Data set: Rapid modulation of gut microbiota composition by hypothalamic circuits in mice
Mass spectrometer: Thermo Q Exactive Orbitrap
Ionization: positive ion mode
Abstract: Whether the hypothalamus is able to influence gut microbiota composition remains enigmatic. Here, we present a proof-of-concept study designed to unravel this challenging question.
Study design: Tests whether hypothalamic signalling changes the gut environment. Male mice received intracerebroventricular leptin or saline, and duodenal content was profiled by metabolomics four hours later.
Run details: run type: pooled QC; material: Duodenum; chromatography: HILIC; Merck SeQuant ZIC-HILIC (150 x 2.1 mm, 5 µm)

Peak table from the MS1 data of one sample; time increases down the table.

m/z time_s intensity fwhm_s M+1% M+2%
116.0705 291 1.3e6 79 - -
90.0549 291 1.3e6 127 - -
74.0964 291 1.1e6 46 - -
172.0603 291 6.5e5 13 - -
104.0705 291 6.0e5 95 - -
108.0681 291 5.6e5 85 - -
79.0291 291 4.6e5 108 - -
88.0757 291 4.5e5 53 - -
390.3209 291 4.2e5 26 21 -
340.1247 291 4.0e5 13 - -
259.2013 291 4.0e5 20 12 -
171.0763 291 3.1e5 17 - -
60.0810 291 3.1e5 98 - -
334.1603 291 2.0e5 13 - -
229.1697 291 1.9e5 13 - -
141.1134 291 1.6e5 43 - -
147.0764 291 1.5e5 17 - -
498.3243 291 1.5e5 23 - -
150.0549 291 1.3e5 26 - -
211.0687 291 1.2e5 17 - -
306.2786 291 1.2e5 173 - -
273.1229 291 1.2e5 13 - -
148.0489 291 1.1e5 30 - -
503.2455 291 1.1e5 17 - -
143.0814 291 1.1e5 26 - -
432.2799 291 1.0e5 140 - -
520.2724 291 9.9e4 17 - -
215.1388 291 9.6e4 62 - -
430.2290 291 9.2e4 17 - -
294.2272 291 8.8e4 46 - -
676.3646 291 8.8e4 13 - -
187.1076 291 8.8e4 26 - -
103.9551 291 8.7e4 26 - -
589.3509 291 8.4e4 20 - -
302.1707 291 8.3e4 17 - -
474.2550 291 8.0e4 13 - -
526.2649 291 7.5e4 17 - -
419.2131 291 7.1e4 13 - -
240.1955 291 7.1e4 17 - -
150.0468 291 6.4e4 43 - -
102.0371 291 6.4e4 46 - -
182.0811 291 6.3e4 30 - -
199.1440 291 6.1e4 17 - -
184.0603 291 5.6e4 17 - -
152.0817 291 5.6e4 66 - -
231.1700 291 5.3e4 53 - -
258.1446 291 5.3e4 40 - -
166.0653 291 5.1e4 23 - -
293.1494 291 4.7e4 13 - -
151.0418 291 4.6e4 43 - -
719.5406 291 4.5e4 26 - -
148.0507 291 4.3e4 13 - -
748.5247 291 4.3e4 33 - -
80.0368 291 4.3e4 121 - -
168.1381 291 4.3e4 27 - -
217.1181 291 4.1e4 20 - -
114.0704 291 4.0e4 17 - -
120.1018 291 3.8e4 23 - -
203.1389 291 3.7e4 23 - -
199.1804 291 3.6e4 17 - -
151.0464 291 3.3e4 17 - -
180.1018 294 1.6e6 16 9 -
310.1645 294 1.1e6 20 16 -
247.1286 294 7.5e5 13 - -
220.1000 294 5.8e5 20 9 -
229.1180 294 5.3e5 13 - -
168.0654 294 5.2e5 26 - -
432.3832 294 2.4e5 23 25 -
229.1544 294 1.4e5 33 - -
291.1005 294 1.3e5 20 - -
371.2285 294 1.3e5 17 - -
740.5206 294 1.2e5 26 42 -
132.0768 294 1.2e5 13 - -
274.1394 294 1.2e5 16 - -
136.1120 294 1.2e5 23 - -
405.1974 294 1.0e5 20 - -
543.3131 294 8.1e4 20 - -
409.2439 294 8.1e4 17 - -
470.2604 294 7.9e4 43 - -
170.0811 294 7.2e4 23 - -
428.2497 294 7.2e4 17 - -
232.1176 294 7.1e4 43 - -
334.2372 294 6.1e4 13 - -
269.1490 294 5.5e4 17 - -
444.2443 294 5.0e4 20 - -
222.1487 294 4.6e4 30 - -
372.2855 294 4.4e4 17 - -
86.0235 294 4.2e4 196 - -
156.1018 294 4.0e4 69 - -
529.2943 294 3.8e4 16 - -
112.0757 294 3.7e4 26 - -
512.4672 297 4.4e5 16 - -
120.0807 297 3.0e5 16 - -
210.0915 297 1.6e5 20 - -
132.0114 297 1.2e5 16 - -
124.0757 297 1.2e5 46 - -
423.2335 297 7.2e4 13 - -
189.1019 297 5.2e4 13 - -
71.0604 297 3.6e4 92 - -
283.1749 297 3.2e4 23 - -
514.2833 301 2.9e5 40 28 -
333.2169 301 2.6e5 16 - -
81.0465 301 2.0e5 23 - -
208.0637 301 1.8e5 13 - -
156.1383 301 1.5e5 26 - -
149.0422 301 1.0e5 30 - -
159.1238 301 8.9e4 46 - -
450.3929 301 8.4e4 13 - -
192.1382 301 7.5e4 29 - -
176.1644 301 7.5e4 16 - -
300.3257 301 7.0e4 23 - -
144.1382 301 6.7e4 26 - -
81.0485 301 5.3e4 13 - -
225.1232 301 5.2e4 20 - -
388.3051 301 4.8e4 46 - -
163.0615 301 4.6e4 66 - -
189.1233 301 4.3e4 16 - -
661.3171 301 4.2e4 23 - -
194.1539 304 1.2e6 13 11 -
472.3418 304 5.8e5 13 - -
138.0913 304 4.7e5 26 8 -
214.1800 304 4.2e5 13 - -
166.1226 304 4.1e5 13 - -
316.2114 304 3.5e5 17 13 -
293.1128 304 3.3e5 13 - -
176.1181 304 3.1e5 26 - -
777.3937 304 2.0e5 20 57 -
205.0970 304 1.6e5 17 - -
243.1702 304 1.5e5 17 - -
541.1960 304 1.4e5 20 - -
236.1643 304 9.7e4 20 - -
106.0525 304 8.6e4 202 - -
558.2219 304 7.4e4 17 - -
223.1440 304 6.5e4 33 - -
716.5199 304 5.1e4 46 - -
126.1277 304 3.6e4 23 - -
450.3578 307 1.2e6 16 33 -
442.3885 307 8.0e5 13 - -
245.0765 307 6.9e5 17 - -
113.0345 307 4.5e5 17 - -
440.3726 307 2.3e5 13 - -
343.2667 307 2.2e5 10 - -
364.1169 307 5.4e4 16 - -
131.0816 307 4.0e4 108 - -
210.1124 307 3.6e4 72 - -
446.3258 311 8.6e5 10 28 -
102.0913 311 8.3e5 49 - -
185.1071 311 6.7e5 16 - -
414.3212 311 6.4e5 13 - -
146.1538 311 4.6e5 16 - -
154.0376 311 3.3e5 16 - -
139.0613 311 3.1e5 16 - -
83.0804 311 2.8e5 72 - -
668.3312 311 2.7e5 20 36 -
257.1127 311 1.9e5 20 - -
110.0348 311 1.9e5 16 - -
190.1073 311 1.7e5 16 - -
154.0245 311 1.4e5 13 - -
92.0023 311 1.2e5 13 - -
167.0896 311 6.6e4 53 - -
95.0564 311 4.3e4 111 - -
171.1126 311 4.2e4 33 - -
87.0552 311 4.0e4 53 - -
61.0399 314 1.3e6 59 - -
85.0275 314 8.6e5 13 - -
84.0574 314 7.0e5 98 - -
286.3100 314 7.0e5 20 17 -
412.3415 314 6.3e5 13 - -
685.3579 314 5.0e5 16 45 -
85.0257 314 2.9e5 16 - -
663.3336 314 2.3e5 49 41 17
164.1069 314 1.3e5 20 - -
174.1488 314 8.0e4 16 - -
189.0691 314 7.0e4 20 - -
67.0527 314 4.4e4 13 - -
73.0760 314 3.9e4 29 - -
74.0964 317 8.0e5 36 - -
410.2893 317 6.5e5 13 - -
384.3107 317 5.0e5 13 - -
420.3099 317 5.0e5 13 - -
196.1694 317 4.7e5 13 - -
60.0810 317 3.1e5 39 - -
277.1541 317 2.2e5 13 - -
434.2031 317 1.6e5 16 - -
210.1235 317 1.3e5 10 - -
410.3264 317 1.3e5 16 - -
69.0692 317 1.2e5 13 - -
60.0794 317 1.1e5 16 - -
239.1176 317 1.0e5 13 - -
272.2944 317 9.4e4 26 - -
284.2944 317 8.5e4 33 - -
519.1125 317 8.5e4 13 - -
175.0713 317 8.4e4 23 - -
226.1647 317 5.4e4 62 - -
148.1119 317 4.0e4 16 - -
170.0924 317 3.8e4 65 - -
470.3470 321 1.3e6 13 - -
124.1120 321 9.2e5 16 - -
392.2790 321 8.0e5 13 - -
201.1135 321 1.5e5 13 - -
200.1069 321 1.1e5 20 - -
358.2946 324 1.4e6 13 23 -
356.2790 324 1.4e6 13 22 -
180.1017 324 1.3e6 13 - -
366.2635 324 8.8e5 13 25 -
444.3317 324 7.6e5 13 - -
442.3158 324 4.3e5 10 - -
72.0808 324 3.0e5 36 - -
390.3210 324 2.8e5 16 - -
120.0807 324 2.3e5 16 - -
156.0588 324 1.5e5 19 - -
266.1744 324 9.0e4 16 - -
151.0613 327 1.6e6 29 - -
200.1643 327 7.3e5 26 - -
438.3208 327 4.9e5 16 28 -
170.1174 327 4.4e5 16 - -
240.1955 327 2.4e5 13 - -
224.1278 327 1.8e5 13 - -
354.2633 327 1.2e5 13 - -
163.1228 327 9.5e4 23 - -
253.0928 327 8.3e4 13 - -
358.2705 327 7.6e4 13 - -
345.1301 327 7.1e4 16 - -
128.1433 327 6.1e4 56 - -
178.1225 327 5.2e4 62 - -
125.1073 327 4.7e4 66 - -
866.6239 327 4.6e4 13 - -
343.1973 327 4.5e4 23 - -
137.0709 327 3.4e4 85 - -
86.0705 327 3.3e4 59 - -
414.2844 330 5.8e5 10 24 -
382.2581 330 5.5e5 13 - -
340.2478 330 4.0e5 16 17 -
330.2634 330 3.0e5 13 - -
416.3001 330 2.9e5 13 - -
328.2477 330 2.1e5 20 - -
235.1437 330 1.1e5 10 - -
436.3054 330 1.0e5 16 - -
159.1237 330 9.4e4 16 - -
430.3160 330 8.2e4 20 - -
570.3237 330 6.5e4 16 - -
202.1800 330 6.1e4 20 - -
470.2602 330 5.8e4 16 - -
184.1079 330 5.0e4 32 - -
222.1487 330 4.6e4 79 - -
216.1957 330 4.2e4 16 - -
245.1856 333 8.1e5 13 12 -
162.1024 333 4.8e5 16 - -
114.0913 333 3.9e5 46 8 -
154.1225 333 2.4e5 13 - -
142.0862 333 1.7e5 16 - -
299.2325 333 1.6e5 13 - -
204.1130 333 1.5e5 20 - -
137.1072 333 1.1e5 33 - -
81.0472 333 1.1e5 45 - -
111.0917 333 5.5e4 69 - -
188.1279 333 4.1e4 13 - -
87.0439 337 2.5e5 10 - -
398.2897 337 1.4e5 16 - -
472.2768 337 8.9e4 16 - -
201.1676 337 6.6e4 26 - -
358.2584 337 6.3e4 16 - -
158.1537 337 6.2e4 23 - -
333.1220 337 5.6e4 13 - -
214.1800 337 5.5e4 13 - -
135.0916 337 4.3e4 29 - -
126.0196 337 3.9e4 33 - -
68.0496 337 3.4e4 108 - -
314.2320 340 1.7e6 13 17 -
498.3242 340 1.0e6 13 29 4
412.3053 340 3.3e5 19 26 -
151.0946 340 2.8e5 13 - -
146.1110 340 2.0e5 13 - -
440.3368 340 1.9e5 42 - -
152.0705 340 1.0e5 16 - -
139.1117 340 9.4e4 16 - -
357.2129 340 9.3e4 32 - -
515.3513 340 6.5e4 13 - -
219.0974 340 5.7e4 13 - -
209.1282 340 5.2e4 23 - -
123.0916 340 4.8e4 26 - -
371.2282 340 4.3e4 13 - -
226.1800 340 3.9e4 23 - -
387.2234 340 3.3e4 29 - -
258.2060 343 9.7e5 10 - -
158.1175 343 2.4e5 13 - -
450.2845 343 1.4e5 10 - -
271.0922 343 1.4e5 13 - -
277.1577 343 1.3e5 10 - -
410.2897 343 1.3e5 26 28 -
302.2322 343 1.2e5 19 - -
458.3475 343 1.1e5 16 21 -
312.2165 343 1.0e5 23 - -
300.2164 343 9.4e4 16 - -
842.6251 343 7.5e4 16 62 -
196.1332 343 6.2e4 26 - -
444.3684 343 6.0e4 16 - -
95.0572 343 4.2e4 46 - -
386.2895 347 4.8e5 23 24 -
492.1858 347 2.5e5 16 28 -
410.1043 347 1.7e5 16 - -
145.0972 347 7.5e4 13 - -
228.1593 347 5.4e4 19 - -
169.1334 347 3.9e4 29 - -
190.0973 350 4.0e5 13 - -
114.1277 350 3.3e5 16 - -
208.1541 350 1.4e5 16 - -
130.1226 350 6.9e4 23 - -
251.0693 350 5.7e4 13 - -
480.2771 353 1.3e6 36 30 3
498.2880 353 1.0e6 36 28 -
156.1382 353 4.5e5 13 - -
593.3327 353 4.1e5 10 - -
176.1280 353 4.0e5 10 - -
88.1110 353 4.0e5 13 - -
174.1487 353 3.8e5 13 - -
536.3246 353 3.1e5 39 - -
190.0497 353 2.6e5 16 - -
264.1590 353 2.2e5 13 - -
231.1701 353 1.0e5 16 - -
771.3790 353 9.1e4 13 - -
534.3704 353 6.3e4 29 - -
168.1382 353 3.6e4 33 - -
532.9980 353 3.5e4 36 - -
128.1068 356 1.5e6 13 11 -
116.1069 356 9.3e5 10 - -
83.0397 356 2.7e5 33 - -
124.0868 356 1.1e5 13 - -
143.1178 356 5.3e4 56 - -
575.3713 356 4.5e4 10 - -
126.0205 356 4.5e4 49 - -
60.0446 359 4.7e5 20 - -
519.3096 359 3.2e5 10 - -
88.1149 359 2.5e5 20 - -
88.1145 359 1.6e5 20 - -
88.0901 359 1.5e5 10 - -
654.3813 359 1.1e5 16 39 -
88.1339 359 8.6e4 17 - -
112.1120 359 7.2e4 26 - -
227.1388 359 4.4e4 26 - -
548.3355 363 6.6e5 13 - -
496.2722 363 6.5e5 13 - -
83.0410 363 1.8e5 13 - -
125.1072 363 7.7e4 17 - -
328.3205 366 1.0e6 16 23 -
158.1538 366 9.4e5 13 10 -
506.2778 366 8.4e5 13 - -
529.2940 366 7.6e5 13 31 -
408.3103 366 2.4e5 39 - -
277.1543 366 6.2e4 16 - -
107.0603 366 4.7e4 69 - -
151.0613 369 1.8e6 36 - -
142.1226 369 1.3e6 10 8 -
118.0861 369 1.3e6 72 - -
200.1644 369 6.7e5 20 - -
206.0480 369 6.3e5 42 6 -
180.1017 369 6.1e5 10 - -
216.1017 369 5.8e5 10 - -
205.0818 369 3.4e5 13 - -
83.0805 369 3.2e5 39 - -
391.1970 369 2.7e5 13 - -
71.0856 369 2.2e5 20 - -
343.1971 369 1.9e5 13 - -
149.1073 369 1.8e5 16 - -
329.1814 369 1.6e5 13 - -
547.3042 369 1.2e5 20 - -
373.2073 369 1.1e5 10 - -
310.3099 369 8.6e4 16 - -
182.9851 369 8.4e4 33 - -
228.1956 369 7.7e4 72 - -
322.1756 369 7.3e4 16 - -
100.1120 369 6.9e4 26 - -
316.2225 369 6.0e4 17 - -
97.0759 369 5.7e4 23 - -
126.0913 369 4.7e4 78 - -
690.5059 369 4.6e4 46 - -
298.2009 369 4.2e4 29 - -
195.1490 369 4.0e4 26 - -
210.0550 369 3.9e4 33 - -
502.4971 369 3.9e4 92 - -
179.1177 369 3.9e4 55 - -
110.0599 369 3.8e4 20 - -
96.0443 369 3.8e4 26 - -
198.0947 369 3.7e4 13 - -
517.3301 369 3.4e4 16 - -
74.0964 373 8.7e5 46 - -
84.0573 373 8.2e5 52 - -
384.2738 373 4.3e5 20 27 -
249.1078 373 1.8e5 10 - -
130.1086 373 1.7e5 29 - -
574.3131 373 1.5e5 23 - -
550.3511 373 1.1e5 20 - -
486.2552 373 1.1e5 13 - -
471.3538 373 7.5e4 16 - -
123.0853 373 6.1e4 30 - -
151.0964 373 5.4e4 16 - -
105.0738 373 3.4e4 59 - -
326.3048 373 3.4e4 62 - -
144.1382 376 9.5e5 16 8 -
282.2787 376 6.7e5 13 19 -
